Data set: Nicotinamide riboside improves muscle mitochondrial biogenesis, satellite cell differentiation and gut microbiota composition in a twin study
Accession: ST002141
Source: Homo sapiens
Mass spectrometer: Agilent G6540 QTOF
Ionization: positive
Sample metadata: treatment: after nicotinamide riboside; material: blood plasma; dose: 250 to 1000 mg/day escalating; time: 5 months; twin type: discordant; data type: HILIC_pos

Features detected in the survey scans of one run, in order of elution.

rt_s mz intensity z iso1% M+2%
91 504.307 1.2e3 - - -
91 307.144 6.5e2 - - -
91 316.323 4.6e2 - - -
92 132.102 2.4e3 - - -
92 480.310 1.6e3 1 28 -
92 574.318 7.3e2 - - -
92 1125.517 5.9e2 1 71 -
92 630.180 5.7e2 - - -
92 1206.436 4.8e2 - - -
92 308.166 4.2e2 - - -
92 713.100 3.8e2 - - -
92 319.166 1.9e3 - - -
92 154.062 1.7e3 - - -
92 181.084 1.5e3 - - -
92 584.371 7.8e2 - - -
92 711.106 7.0e2 - - -
92 834.598 6.5e2 - - -
92 119.035 5.9e2 - - -
92 228.135 5.1e2 - - -
92 1204.435 3.9e2 - - -
93 286.105 1.9e3 - - -
93 469.393 9.0e2 - - -
93 322.180 9.0e2 - - -
93 273.085 6.5e2 - - -
93 481.349 5.5e2 - - -
93 585.270 5.2e2 - - -
93 710.208 5.0e2 - - -
93 813.008 3.8e2 - - -
93 815.011 3.8e2 - - -
93 159.027 1.5e3 - - -
93 466.329 5.8e2 - - -
93 214.182 4.9e2 - - -
93 170.128 3.9e2 - - -
94 60.080 2.1e3 - - -
94 935.609 1.5e3 - - -
94 146.026 7.2e2 - - -
94 144.081 6.1e2 - - -
94 985.620 6.0e2 - - -
94 535.304 5.9e2 - - -
94 143.074 5.8e2 - - -
